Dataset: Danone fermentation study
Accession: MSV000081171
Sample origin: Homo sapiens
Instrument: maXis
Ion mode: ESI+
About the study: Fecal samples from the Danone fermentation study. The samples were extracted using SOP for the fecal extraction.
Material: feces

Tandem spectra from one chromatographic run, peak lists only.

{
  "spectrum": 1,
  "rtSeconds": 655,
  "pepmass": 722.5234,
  "ms2": [[117.090,62],[186.122,100],[267.177,70],[325.223,73],[380.251,62],[409.267,79],[438.289,93],[447.294,74],[467.309,64],[496.830,84],[563.382,61],[621.421,83],[679.458,80],[685.437,68]]
}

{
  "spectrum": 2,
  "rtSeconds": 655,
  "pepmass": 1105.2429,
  "ms2": [[87.044,14],[337.098,10],[366.146,5],[707.458,5],[899.081,6],[994.668,5],[1008.662,6],[1076.756,14],[1077.257,6],[1102.222,6],[1102.293,16],[1102.776,21],[1103.270,24],[1105.248,100]]
}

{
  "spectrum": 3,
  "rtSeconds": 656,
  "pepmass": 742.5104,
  "ms2": [[87.046,70],[90.978,37],[115.077,39],[258.156,44],[287.185,51],[337.101,53],[427.219,39],[472.306,35],[725.495,100],[725.838,62],[726.147,37],[739.498,47],[740.860,50],[742.500,66]]
}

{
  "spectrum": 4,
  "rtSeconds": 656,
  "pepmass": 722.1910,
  "ms2": [[117.090,80],[157.122,43],[175.134,56],[267.180,65],[305.871,45],[389.252,47],[438.288,93],[447.291,100],[467.307,89],[505.332,54],[525.352,47],[621.416,57],[679.462,60],[685.433,56]]
}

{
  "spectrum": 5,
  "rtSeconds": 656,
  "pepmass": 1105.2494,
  "ms2": [[101.074,9],[140.068,8],[725.821,10],[1076.711,12],[1077.247,10],[1077.295,9],[1077.751,8],[1081.750,14],[1101.545,9],[1102.234,20],[1102.757,21],[1103.295,25],[1103.401,12],[1105.242,100]]
}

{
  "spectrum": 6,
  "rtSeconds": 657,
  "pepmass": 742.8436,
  "ms2": [[81.029,15],[87.043,34],[158.962,9],[226.948,11],[276.847,20],[337.103,12],[343.206,9],[683.443,10],[701.481,12],[725.498,12],[725.827,9],[739.503,11],[741.208,22],[742.841,100]]
}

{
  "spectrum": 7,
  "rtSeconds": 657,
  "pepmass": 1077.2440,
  "ms2": [[117.090,2],[563.372,3],[564.378,2],[621.440,2],[737.502,2],[795.547,3],[853.589,2],[911.621,2],[912.640,2],[969.672,3],[1074.278,8],[1074.765,11],[1075.282,7],[1077.250,100]]
}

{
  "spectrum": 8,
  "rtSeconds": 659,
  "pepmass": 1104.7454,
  "ms2": [[203.130,13],[482.585,6],[483.348,6],[631.417,7],[732.355,6],[756.143,7],[1055.727,8],[1075.701,6],[1076.751,7],[1094.948,8],[1096.930,7],[1102.260,28],[1102.771,22],[1104.747,100]]
}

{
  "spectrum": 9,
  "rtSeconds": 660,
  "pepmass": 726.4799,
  "ms2": [[117.090,33],[186.124,26],[305.875,25],[447.294,30],[467.309,36],[525.352,26],[563.381,27],[621.423,31],[685.428,29],[723.844,64],[724.001,25],[724.175,100],[724.507,55],[724.842,38]]
}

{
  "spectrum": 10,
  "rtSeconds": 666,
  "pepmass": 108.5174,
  "ms2": [[86.007,28],[87.004,100],[88.952,9],[90.904,7],[91.901,8],[95.013,20],[96.010,66],[97.949,4],[98.014,27],[99.929,5],[99.948,11],[103.948,6],[106.014,6]]
}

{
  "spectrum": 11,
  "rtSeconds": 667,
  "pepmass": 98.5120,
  "ms2": [[78.000,14],[79.002,9],[83.083,5],[86.008,5],[87.004,100],[88.004,28],[88.952,4],[89.001,6],[90.950,11],[91.945,5],[96.009,62],[97.009,54]]
}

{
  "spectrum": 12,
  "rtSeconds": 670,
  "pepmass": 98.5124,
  "ms2": [[78.998,3],[80.974,3],[86.006,9],[87.004,94],[87.038,3],[87.990,2],[88.024,4],[88.892,5],[89.004,4],[90.947,12],[95.016,4],[96.010,100],[97.009,28]]
}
